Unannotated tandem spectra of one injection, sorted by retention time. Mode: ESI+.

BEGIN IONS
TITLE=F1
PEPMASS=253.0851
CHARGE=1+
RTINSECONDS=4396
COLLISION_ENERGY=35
129.056 9
129.952 8
151.026 100
151.965 96
153.044 23
180.182 9
186.130 5
197.104 4
198.219 11
226.197 21
227.124 6
239.073 33
240.198 8
END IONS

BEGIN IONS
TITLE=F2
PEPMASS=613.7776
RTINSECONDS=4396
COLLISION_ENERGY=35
253.096 48
315.149 34
316.992 23
342.113 12
343.329 31
344.100 16
360.973 100
362.110 34
453.018 11
486.975 46
487.690 27
567.262 58
594.965 69
596.224 37
END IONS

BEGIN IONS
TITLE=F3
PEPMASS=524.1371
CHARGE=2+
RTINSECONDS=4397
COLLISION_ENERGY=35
398.318 100
END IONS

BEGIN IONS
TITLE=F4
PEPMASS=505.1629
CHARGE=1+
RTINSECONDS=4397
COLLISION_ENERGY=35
221.138 7
244.889 5
252.968 100
254.197 83
301.217 5
380.974 4
386.090 5
417.168 9
448.264 4
487.977 6
END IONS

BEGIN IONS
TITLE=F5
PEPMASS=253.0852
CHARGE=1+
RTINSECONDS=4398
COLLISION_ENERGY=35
130.043 7
151.038 57
152.030 100
153.034 45
183.066 6
185.063 5
186.163 10
195.132 11
198.212 7
226.135 17
227.212 13
236.820 10
239.085 23
240.198 8
END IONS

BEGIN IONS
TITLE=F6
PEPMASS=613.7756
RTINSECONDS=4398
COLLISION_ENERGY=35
192.972 8
315.062 17
343.096 6
361.213 100
362.163 20
483.193 6
486.969 46
500.095 19
526.177 10
535.353 6
567.333 19
568.287 14
569.530 22
595.138 32
END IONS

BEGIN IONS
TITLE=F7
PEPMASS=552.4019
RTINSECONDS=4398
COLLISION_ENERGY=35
394.125 38
476.670 39
534.191 100
535.681 41
END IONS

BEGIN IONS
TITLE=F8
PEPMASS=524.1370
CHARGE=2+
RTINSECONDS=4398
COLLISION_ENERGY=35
398.152 100
398.878 56
418.226 3
END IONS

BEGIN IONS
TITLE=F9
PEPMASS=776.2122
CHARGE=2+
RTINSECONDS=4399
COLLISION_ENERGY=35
324.974 29
522.993 23
524.106 54
588.226 35
649.680 100
655.759 46
682.509 26
706.714 91
708.349 32
757.511 28
759.407 61
762.224 69
763.478 48
1046.945 42
END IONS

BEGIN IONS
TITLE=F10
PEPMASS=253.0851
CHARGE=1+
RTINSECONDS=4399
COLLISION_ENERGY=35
128.938 6
129.956 10
150.959 100
151.964 96
153.047 28
168.126 4
170.012 4
179.979 5
185.943 8
226.168 12
227.187 5
238.167 4
239.160 29
240.129 8
END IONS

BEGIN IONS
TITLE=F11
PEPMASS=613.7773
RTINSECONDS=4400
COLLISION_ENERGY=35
253.088 29
315.131 12
342.075 30
343.237 10
360.978 100
361.904 22
425.384 13
454.913 9
469.027 8
500.346 11
567.031 17
595.233 28
596.149 22
603.926 9
END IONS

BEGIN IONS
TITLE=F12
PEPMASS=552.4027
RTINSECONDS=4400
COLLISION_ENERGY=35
263.182 17
300.201 12
322.996 16
347.083 36
440.097 16
473.466 35
505.054 22
507.209 24
516.360 68
534.431 100
535.068 19
END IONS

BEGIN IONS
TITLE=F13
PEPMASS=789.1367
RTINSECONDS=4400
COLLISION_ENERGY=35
365.925 32
430.045 87
554.356 100
709.483 32
730.018 30
743.375 28
744.465 59
746.855 30
END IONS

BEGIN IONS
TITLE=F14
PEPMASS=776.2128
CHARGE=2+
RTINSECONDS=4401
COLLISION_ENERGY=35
668.095 11
741.614 48
758.982 100
END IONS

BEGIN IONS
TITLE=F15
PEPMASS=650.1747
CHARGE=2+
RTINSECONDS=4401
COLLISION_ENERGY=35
398.153 4
524.075 100
END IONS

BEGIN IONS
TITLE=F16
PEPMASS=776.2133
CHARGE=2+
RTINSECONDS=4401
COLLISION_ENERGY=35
297.576 6
318.186 18
459.999 6
519.267 9
532.894 15
590.291 9
662.119 15
686.904 24
689.443 6
734.590 38
740.390 100
744.015 23
757.923 17
795.461 20
END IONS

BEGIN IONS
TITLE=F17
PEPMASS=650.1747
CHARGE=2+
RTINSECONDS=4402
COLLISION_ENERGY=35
524.121 100
524.747 16
END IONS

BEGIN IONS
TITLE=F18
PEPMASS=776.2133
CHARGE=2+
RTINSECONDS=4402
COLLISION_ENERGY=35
373.387 12
492.238 26
524.819 50
567.338 24
655.170 30
689.408 19
729.686 10
741.463 43
759.042 100
760.817 77
777.718 16
798.076 25
881.063 21
993.586 46
END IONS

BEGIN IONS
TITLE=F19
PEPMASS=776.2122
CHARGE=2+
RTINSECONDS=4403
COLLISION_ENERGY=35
461.580 14
524.119 76
525.038 14
650.649 46
655.115 22
686.421 9
759.125 100
762.193 21
1129.468 11
END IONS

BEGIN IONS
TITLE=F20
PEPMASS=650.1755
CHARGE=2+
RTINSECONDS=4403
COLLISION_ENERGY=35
398.056 3
524.161 100
END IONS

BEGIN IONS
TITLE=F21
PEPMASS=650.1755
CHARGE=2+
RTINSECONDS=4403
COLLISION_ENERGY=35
524.094 100
524.703 19
END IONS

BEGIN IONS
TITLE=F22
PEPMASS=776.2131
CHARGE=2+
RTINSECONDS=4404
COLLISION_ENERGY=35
758.757 84
768.584 100
1255.119 80
1424.583 52
END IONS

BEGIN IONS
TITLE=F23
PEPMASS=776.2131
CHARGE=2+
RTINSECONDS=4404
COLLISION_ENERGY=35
525.184 38
632.337 63
655.448 83
736.038 16
758.855 94
759.492 66
760.302 40
778.404 61
779.779 18
788.697 75
1008.468 100
END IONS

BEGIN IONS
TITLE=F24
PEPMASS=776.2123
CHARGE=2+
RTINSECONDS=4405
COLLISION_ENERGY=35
551.653 28
614.576 31
702.401 26
758.782 100
759.447 44
762.573 99
1492.714 26
END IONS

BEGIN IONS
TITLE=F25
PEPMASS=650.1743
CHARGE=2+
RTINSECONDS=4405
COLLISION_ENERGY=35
524.088 100
END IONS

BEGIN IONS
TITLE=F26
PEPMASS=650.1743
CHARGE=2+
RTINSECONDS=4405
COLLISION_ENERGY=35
524.230 100
END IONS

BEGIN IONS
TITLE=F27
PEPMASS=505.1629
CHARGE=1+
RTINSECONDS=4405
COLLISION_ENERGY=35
148.089 21
253.295 78
254.203 100
255.155 54
285.067 16
321.144 10
387.373 16
421.239 38
447.481 34
461.149 25
465.828 21
471.336 27
485.449 22
489.357 66
END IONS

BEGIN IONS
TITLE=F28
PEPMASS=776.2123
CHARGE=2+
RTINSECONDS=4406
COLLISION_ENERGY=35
425.520 35
460.909 58
525.199 78
616.303 47
631.074 84
655.132 50
730.861 42
741.112 42
778.231 100
END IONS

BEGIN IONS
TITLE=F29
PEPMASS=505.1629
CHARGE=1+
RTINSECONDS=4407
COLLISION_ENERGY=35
220.110 21
253.163 77
255.045 10
269.126 34
321.113 41
361.302 17
371.829 19
393.223 43
406.336 13
408.476 20
433.527 9
478.123 16
489.073 100
492.052 10
END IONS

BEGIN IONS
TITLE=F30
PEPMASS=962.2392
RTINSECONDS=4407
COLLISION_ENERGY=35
806.896 100
END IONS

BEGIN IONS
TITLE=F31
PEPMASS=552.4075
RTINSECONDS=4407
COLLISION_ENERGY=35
406.439 100
END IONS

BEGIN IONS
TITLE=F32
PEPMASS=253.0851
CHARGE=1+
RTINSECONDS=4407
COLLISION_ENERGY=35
128.965 11
144.999 3
151.011 100
151.835 5
169.201 7
197.057 3
225.087 20
238.191 12
239.126 4
END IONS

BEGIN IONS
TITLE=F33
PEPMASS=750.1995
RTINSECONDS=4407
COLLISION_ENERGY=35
719.289 100
731.750 74
END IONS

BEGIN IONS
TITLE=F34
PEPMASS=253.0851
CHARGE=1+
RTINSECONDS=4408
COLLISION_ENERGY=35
129.063 7
151.036 100
207.083 7
225.068 9
238.160 16
239.219 4
END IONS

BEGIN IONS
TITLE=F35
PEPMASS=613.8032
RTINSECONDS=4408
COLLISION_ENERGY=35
201.252 13
341.977 24
361.242 30
378.871 33
455.106 13
467.507 16
483.514 17
539.444 9
567.370 100
577.210 25
578.260 10
578.928 27
595.615 32
596.422 13
END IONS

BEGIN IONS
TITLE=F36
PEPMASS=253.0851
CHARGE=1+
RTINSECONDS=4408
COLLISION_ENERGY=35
104.937 3
128.951 8
151.003 100
152.134 12
167.111 4
179.080 5
197.058 5
225.221 8
238.153 15
239.250 6
END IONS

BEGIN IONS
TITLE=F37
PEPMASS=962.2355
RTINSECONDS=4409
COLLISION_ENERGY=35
305.275 18
403.145 100
741.555 22
777.837 18
875.622 17
898.061 65
918.724 28
926.043 90
944.213 50
END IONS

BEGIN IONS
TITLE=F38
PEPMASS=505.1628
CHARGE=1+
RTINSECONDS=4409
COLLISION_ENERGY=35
251.106 23
253.173 52
254.156 100
335.314 17
377.465 31
393.364 14
404.742 18
426.720 47
433.312 35
443.033 23
461.143 27
463.519 79
471.430 27
489.048 75
END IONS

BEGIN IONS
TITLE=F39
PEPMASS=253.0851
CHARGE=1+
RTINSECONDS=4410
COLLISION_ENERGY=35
122.939 4
128.952 6
151.052 100
151.948 13
197.222 6
225.099 10
238.098 15
END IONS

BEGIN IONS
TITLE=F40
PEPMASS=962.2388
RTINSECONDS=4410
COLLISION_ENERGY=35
486.371 100
END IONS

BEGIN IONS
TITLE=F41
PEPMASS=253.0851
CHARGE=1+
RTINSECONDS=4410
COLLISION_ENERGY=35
128.992 14
151.034 100
152.022 4
166.959 5
168.895 4
178.987 4
184.921 10
210.888 4
225.205 26
238.077 24
239.303 3
END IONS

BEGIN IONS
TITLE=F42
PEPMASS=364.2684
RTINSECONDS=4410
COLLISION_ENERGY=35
126.956 13
137.134 16
144.911 15
147.025 10
151.172 9
152.982 12
209.081 14
237.114 9
323.301 38
333.114 15
340.822 14
346.127 100
346.956 15
355.723 13
END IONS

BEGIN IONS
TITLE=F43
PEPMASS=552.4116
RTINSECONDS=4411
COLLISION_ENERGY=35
225.879 14
321.200 16
385.700 38
412.115 35
459.386 18
507.211 52
511.114 12
512.597 26
520.222 27
522.002 37
524.729 47
530.865 35
534.060 100
537.999 46
END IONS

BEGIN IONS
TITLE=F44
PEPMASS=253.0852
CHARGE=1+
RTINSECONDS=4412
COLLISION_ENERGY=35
128.976 10
150.977 100
151.899 11
179.185 8
185.049 10
211.236 4
225.142 12
238.028 32
239.086 9
END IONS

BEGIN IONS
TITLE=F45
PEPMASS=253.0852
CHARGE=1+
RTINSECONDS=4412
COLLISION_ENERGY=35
128.942 9
150.988 100
151.959 20
179.033 5
185.074 5
196.935 6
225.117 10
238.116 22
239.117 6
END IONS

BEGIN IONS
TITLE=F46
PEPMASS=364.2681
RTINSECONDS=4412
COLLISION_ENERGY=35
138.973 32
150.933 13
161.085 28
177.073 14
191.089 10
192.983 24
204.951 14
209.185 11
257.103 14
259.063 18
323.354 11
327.864 28
332.023 11
346.223 100
END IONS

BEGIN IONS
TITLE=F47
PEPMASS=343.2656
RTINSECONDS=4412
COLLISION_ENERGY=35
307.072 4
325.346 100
END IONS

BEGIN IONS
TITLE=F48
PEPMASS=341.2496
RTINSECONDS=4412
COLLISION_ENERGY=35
247.158 6
323.321 100
END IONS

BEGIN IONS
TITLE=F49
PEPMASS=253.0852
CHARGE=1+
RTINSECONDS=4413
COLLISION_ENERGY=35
128.956 5
151.042 100
151.913 19
167.151 3
179.159 3
197.174 6
225.082 10
238.079 17
239.083 9
END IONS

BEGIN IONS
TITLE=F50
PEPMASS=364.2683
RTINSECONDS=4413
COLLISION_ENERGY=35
130.967 13
133.079 12
143.075 15
171.203 9
177.191 14
182.812 18
205.004 9
277.179 14
306.238 8
315.045 23
323.029 16
329.041 26
346.235 100
347.288 11
END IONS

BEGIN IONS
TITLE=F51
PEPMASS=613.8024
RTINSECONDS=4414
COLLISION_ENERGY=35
317.119 53
357.001 41
411.772 19
413.487 24
467.071 12
524.644 12
553.571 27
559.065 13
567.883 71
577.295 28
578.101 18
595.226 100
603.614 11
605.382 22
END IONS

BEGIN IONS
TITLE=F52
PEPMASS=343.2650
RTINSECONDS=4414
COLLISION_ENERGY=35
294.156 3
307.160 4
325.264 100
END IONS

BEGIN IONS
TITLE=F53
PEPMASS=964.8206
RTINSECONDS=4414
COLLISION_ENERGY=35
493.065 23
937.349 100
END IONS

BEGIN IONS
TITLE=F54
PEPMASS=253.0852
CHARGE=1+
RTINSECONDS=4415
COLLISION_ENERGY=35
151.018 100
151.988 41
152.966 8
167.933 5
185.193 12
198.035 6
208.905 5
210.183 8
211.228 3
225.149 5
226.044 10
238.222 15
239.194 12
END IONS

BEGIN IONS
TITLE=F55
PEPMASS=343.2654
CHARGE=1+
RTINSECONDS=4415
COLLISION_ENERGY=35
325.232 100
END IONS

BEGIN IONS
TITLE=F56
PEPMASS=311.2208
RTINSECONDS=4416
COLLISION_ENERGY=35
168.995 3
183.191 4
197.087 4
251.206 4
253.309 8
270.002 3
275.123 16
293.188 100
END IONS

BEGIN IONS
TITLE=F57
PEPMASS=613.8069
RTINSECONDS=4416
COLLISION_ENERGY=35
200.921 24
264.969 31
338.187 34
353.058 16
401.341 42
404.214 17
454.289 39
457.308 25
479.432 41
539.313 41
550.011 29
567.825 19
578.327 33
595.535 100
END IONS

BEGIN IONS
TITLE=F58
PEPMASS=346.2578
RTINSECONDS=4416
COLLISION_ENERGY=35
155.023 25
183.068 20
195.225 38
199.048 50
235.100 36
237.164 25
241.168 95
269.231 22
293.234 100
297.287 30
310.766 49
314.916 32
328.235 73
329.191 25
END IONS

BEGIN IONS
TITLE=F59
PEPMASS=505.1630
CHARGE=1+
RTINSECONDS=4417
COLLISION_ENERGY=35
253.100 100
291.243 6
361.342 7
381.187 4
454.557 4
458.442 3
459.260 5
461.253 10
463.950 4
468.694 5
486.253 8
487.422 5
496.110 6
END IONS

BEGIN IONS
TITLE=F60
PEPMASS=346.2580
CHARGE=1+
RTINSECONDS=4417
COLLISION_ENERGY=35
169.093 24
175.209 14
191.162 100
204.868 22
213.836 61
237.246 42
253.168 17
274.975 14
293.344 89
329.186 79
END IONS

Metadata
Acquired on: LTQ-FT (Thermo Fisher Scientific)
Sample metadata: blank injection
Dataset: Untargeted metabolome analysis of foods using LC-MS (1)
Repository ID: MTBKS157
